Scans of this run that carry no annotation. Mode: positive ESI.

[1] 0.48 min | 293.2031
277.227  11 | 259.082  16 | 217.069  6 | 206.154  11 | 199.059  13 | 129.121  25 | 128.118  100 | 112.040  8 | 111.045  5 | 107.049  5

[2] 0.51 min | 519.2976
519.295  10 | 502.184  15 | 501.178  64 | 398.171  7 | 397.167  32 | 300.203  7 | 299.201  38 | 231.121  16 | 129.121  8 | 128.119  100

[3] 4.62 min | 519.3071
519.304  55 | 461.234  27 | 443.216  13 | 383.197  11 | 355.193  19 | 296.172  12 | 295.167  100 | 279.175  48 | 262.166  12 | 261.164  48

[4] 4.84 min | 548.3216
548.323  10 | 515.263  21 | 355.189  9 | 353.175  6 | 311.158  8 | 296.173  11 | 295.167  58 | 293.154  12 | 267.172  8 | 88.077  100

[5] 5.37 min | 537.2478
537.242  24 | 313.178  32 | 311.162  100 | 295.164  33 | 293.155  26 | 285.184  17 | 267.178  34 | 161.095  25 | 131.048  18 | 105.034  86

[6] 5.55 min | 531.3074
531.310  26 | 472.239  31 | 471.232  100 | 391.199  34 | 390.197  72 | 313.177  31 | 296.167  20 | 295.168  31 | 267.179  24 | 263.140  22

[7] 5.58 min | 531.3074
531.304  79 | 473.186  16 | 472.227  16 | 471.238  45 | 391.196  17 | 390.200  100 | 389.197  23 | 313.183  20 | 295.169  39 | 125.062  18

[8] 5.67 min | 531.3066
531.305  100 | 391.206  16 | 390.197  50 | 389.196  17 | 313.172  23 | 311.162  57 | 296.178  20 | 295.168  93 | 293.156  29 | 265.157  23

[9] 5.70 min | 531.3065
531.303  28 | 390.198  32 | 389.196  21 | 371.178  14 | 353.171  13 | 311.163  100 | 295.170  59 | 293.152  35 | 283.168  14 | 265.158  19

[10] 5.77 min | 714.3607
714.360  70 | 657.314  22 | 656.303  100 | 597.309  10 | 596.280  25 | 554.269  14 | 480.226  9 | 453.188  11 | 297.180  9 | 124.041  21

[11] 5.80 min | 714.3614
714.352  45 | 656.307  100 | 596.282  29 | 554.267  10 | 387.248  8 | 373.221  13 | 329.168  11 | 279.172  20 | 265.150  10 | 124.039  46

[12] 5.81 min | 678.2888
678.289  100 | 459.230  14 | 418.229  41 | 417.225  88 | 399.214  17 | 357.206  24 | 339.195  16 | 297.184  45 | 280.175  12 | 279.172  32

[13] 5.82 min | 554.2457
554.242  79 | 455.192  6 | 454.190  27 | 453.187  100 | 394.168  19 | 393.167  70 | 365.171  7 | 333.144  9

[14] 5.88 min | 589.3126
589.309  100 | 515.252  12 | 467.223  13 | 337.153  10 | 311.162  19 | 293.150  16 | 277.913  12 | 265.157  15 | 177.073  14 | 133.084  11

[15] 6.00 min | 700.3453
700.351  9 | 643.297  28 | 642.288  100 | 640.278  9 | 522.246  8 | 402.205  8 | 297.187  17 | 295.168  9 | 279.174  21 | 124.040  25

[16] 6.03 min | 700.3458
643.294  36 | 642.291  100 | 522.246  12 | 399.214  10 | 339.197  10 | 297.181  12 | 279.172  31 | 269.193  7 | 251.175  9 | 124.039  42

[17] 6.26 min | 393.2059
393.206  14 | 294.167  17 | 293.153  100 | 276.148  11 | 275.144  34 | 265.159  12 | 247.154  12 | 233.131  9 | 149.026  15 | 83.052  51

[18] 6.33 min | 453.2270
311.167  5 | 295.164  16 | 294.157  21 | 293.154  100 | 275.144  13 | 265.162  13 | 247.152  8 | 83.050  14

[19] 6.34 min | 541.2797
393.206  8 | 294.156  25 | 293.153  100 | 275.143  15 | 265.158  9 | 247.149  6 | 153.075  7 | 152.070  14 | 134.060  6 | 83.050  14

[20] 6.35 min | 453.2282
353.179  4 | 311.159  4 | 295.168  9 | 294.154  34 | 293.152  100 | 276.151  4 | 275.141  23 | 265.160  11 | 247.146  8 | 83.050  23

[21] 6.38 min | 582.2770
582.275  63 | 493.219  21 | 482.221  32 | 481.219  100 | 433.199  21 | 412.181  15 | 411.176  47 | 393.168  15 | 293.153  10 | 193.083  38

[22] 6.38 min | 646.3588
467.208  5 | 449.198  5 | 327.159  14 | 311.166  6 | 310.151  7 | 309.148  26 | 293.155  31 | 281.154  5 | 89.080  7 | 88.077  100

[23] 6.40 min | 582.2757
582.274  56 | 493.220  19 | 482.224  31 | 481.219  100 | 433.199  17 | 412.181  10 | 411.177  49 | 393.169  12 | 311.163  10 | 193.083  39

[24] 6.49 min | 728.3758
728.368  97 | 671.325  35 | 670.320  100 | 665.269  8 | 610.297  19 | 583.257  29 | 569.306  13 | 438.229  10 | 420.218  9 | 168.040  17

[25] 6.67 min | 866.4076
866.403  36 | 810.354  10 | 809.355  44 | 808.347  100 | 748.333  26 | 626.290  17 | 566.274  11 | 478.218  12 | 295.168  18 | 267.174  10

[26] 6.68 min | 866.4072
866.404  35 | 810.351  8 | 809.350  50 | 808.350  100 | 749.329  12 | 748.336  26 | 626.291  13 | 295.166  9 | 124.042  11 | 105.032  10

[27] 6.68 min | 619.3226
545.303  45 | 445.260  28 | 315.193  36 | 297.184  100 | 293.154  17 | 279.172  26 | 269.186  14 | 201.091  21 | 149.097  19 | 83.049  23

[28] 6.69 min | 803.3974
803.398  58 | 626.294  30 | 583.252  31 | 418.203  35 | 313.175  48 | 295.165  100 | 267.176  32 | 249.165  27 | 124.039  40 | 105.037  57

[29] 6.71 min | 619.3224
545.312  77 | 445.259  51 | 397.231  18 | 315.195  52 | 297.187  100 | 279.172  45 | 269.184  45 | 201.091  18 | 173.097  28 | 83.051  29

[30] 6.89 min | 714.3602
657.296  41 | 656.311  100 | 537.272  10 | 536.264  14 | 478.218  12 | 413.233  12 | 410.241  11 | 297.182  17 | 279.176  49 | 124.038  39

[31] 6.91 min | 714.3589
658.324  9 | 657.308  35 | 656.304  100 | 596.265  7 | 480.239  6 | 353.206  8 | 297.185  12 | 279.175  29 | 124.039  19 | 88.079  10

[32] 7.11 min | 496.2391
496.236  100 | 435.215  15 | 396.187  20 | 395.182  95 | 336.164  8 | 335.160  36

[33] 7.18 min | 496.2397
496.237  100 | 435.212  15 | 396.185  18 | 395.181  98 | 336.168  7 | 335.162  35

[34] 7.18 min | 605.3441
495.229  40 | 471.237  52 | 431.211  58 | 297.179  75 | 280.142  40 | 253.128  100 | 251.179  39 | 223.108  44 | 221.129  39 | 132.102  47

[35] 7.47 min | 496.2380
496.238  94 | 435.212  12 | 396.185  16 | 395.183  100 | 336.164  8 | 335.162  34

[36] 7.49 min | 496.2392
496.237  100 | 435.212  14 | 397.191  5 | 396.187  29 | 395.181  96 | 336.163  9 | 335.162  36 | 313.180  4 | 307.167  4

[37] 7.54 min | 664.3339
603.254  50 | 455.201  43 | 439.210  51 | 352.158  29 | 351.158  100 | 291.137  28 | 283.206  24 | 263.144  29 | 261.125  30 | 88.076  100

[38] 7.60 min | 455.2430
381.206  22 | 367.185  12 | 311.163  16 | 294.157  19 | 293.153  100 | 275.144  21 | 265.158  33 | 263.141  63 | 251.146  33 | 107.049  15

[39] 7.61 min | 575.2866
381.206  15 | 353.174  22 | 311.163  32 | 294.156  20 | 293.154  100 | 283.168  18 | 265.158  45 | 263.142  49 | 251.142  21 | 235.148  19

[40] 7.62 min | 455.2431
381.205  24 | 311.163  17 | 294.155  22 | 293.152  100 | 281.153  16 | 275.140  22 | 265.158  29 | 263.142  67 | 251.142  24 | 247.148  18

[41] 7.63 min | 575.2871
381.205  16 | 353.174  22 | 311.164  36 | 294.157  23 | 293.153  100 | 283.168  18 | 265.158  48 | 263.143  51 | 251.143  22 | 235.148  20

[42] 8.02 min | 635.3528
574.246  37 | 573.237  50 | 517.275  100 | 515.260  39 | 475.229  37 | 355.184  26 | 313.176  84 | 295.169  59 | 285.191  29 | 267.173  74

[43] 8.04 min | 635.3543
574.241  27 | 573.239  33 | 517.276  100 | 515.264  33 | 313.178  79 | 295.168  60 | 277.154  25 | 267.168  35 | 249.164  32 | 201.124  21

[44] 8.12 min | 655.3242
537.248  100 | 475.225  76 | 337.176  21 | 331.193  19 | 313.180  67 | 295.167  46 | 267.170  36 | 265.160  21 | 173.100  22 | 105.032  39

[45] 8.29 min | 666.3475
529.280  32 | 469.258  17 | 441.224  11 | 381.205  21 | 311.163  19 | 293.152  30 | 246.154  11 | 245.153  61 | 176.116  12 | 175.112  100

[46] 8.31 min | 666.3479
529.278  34 | 469.259  20 | 441.228  14 | 399.216  13 | 381.205  23 | 311.162  25 | 293.153  34 | 265.158  12 | 245.153  54 | 175.112  100

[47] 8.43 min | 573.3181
537.277  34 | 453.230  33 | 391.245  33 | 313.178  51 | 299.200  100 | 295.165  80 | 281.189  54 | 267.172  40 | 253.192  28 | 105.034  90

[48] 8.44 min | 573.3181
537.273  27 | 453.230  31 | 355.183  19 | 313.179  53 | 300.207  20 | 299.200  73 | 295.169  100 | 281.190  83 | 249.172  20 | 105.038  22

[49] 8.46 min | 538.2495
538.247  72 | 478.229  13 | 477.224  39 | 438.194  30 | 437.192  100 | 377.170  22 | 349.181  9 | 299.204  11 | 295.169  7 | 267.171  10

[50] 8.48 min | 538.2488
538.248  70 | 478.224  7 | 477.225  43 | 438.193  26 | 437.192  100 | 377.171  33 | 349.174  9 | 327.194  6 | 295.169  8 | 267.173  10

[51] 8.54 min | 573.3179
573.312  34 | 455.238  10 | 355.186  23 | 337.179  13 | 313.178  20 | 296.170  11 | 295.169  100 | 277.156  16 | 267.175  20 | 83.050  22

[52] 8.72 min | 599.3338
415.253  13 | 299.196  100 | 295.165  26 | 282.191  26 | 281.193  48 | 271.206  15 | 257.156  16 | 253.188  34 | 133.093  22 | 105.034  54

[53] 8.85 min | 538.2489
538.249  67 | 478.229  10 | 477.223  35 | 438.197  27 | 437.193  100 | 395.183  7 | 377.171  26 | 349.179  7 | 295.166  10 | 267.178  10

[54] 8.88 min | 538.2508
538.249  56 | 477.223  24 | 438.198  28 | 437.192  100 | 395.180  8 | 378.175  7 | 377.170  29 | 349.177  10 | 295.169  11 | 267.173  8

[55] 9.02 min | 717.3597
657.341  15 | 418.231  25 | 417.227  100 | 357.215  15 | 313.181  7 | 297.186  24 | 295.168  8 | 279.174  16 | 189.129  12 | 105.032  7

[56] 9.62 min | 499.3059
499.304  100 | 314.184  18 | 313.180  56 | 295.170  22 | 267.174  15 | 251.143  8 | 249.162  6 | 225.129  6 | 197.098  5 | 151.110  16

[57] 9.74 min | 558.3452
313.178  34 | 296.171  23 | 295.169  100 | 277.156  18 | 268.178  12 | 267.174  65 | 239.178  11 | 227.106  17 | 225.126  11 | 151.112  15

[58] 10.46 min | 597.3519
459.234  45 | 399.218  57 | 312.165  56 | 311.162  100 | 293.151  86 | 265.165  41 | 247.144  37 | 195.117  35 | 149.098  38 | 107.049  85

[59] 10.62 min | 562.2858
562.284  60 | 502.264  5 | 501.260  14 | 397.186  5 | 396.184  24 | 395.182  100 | 336.164  13 | 335.161  56 | 307.165  5

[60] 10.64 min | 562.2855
562.285  59 | 502.261  5 | 501.258  17 | 396.185  25 | 395.182  100 | 336.164  13 | 335.161  54 | 307.164  6

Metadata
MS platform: Maxis II q-TOF
Preparation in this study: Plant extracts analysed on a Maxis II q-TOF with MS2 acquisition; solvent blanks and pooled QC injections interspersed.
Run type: pooled QC
Title: Various plant parts
Tags: Euphorbia, LC-MS
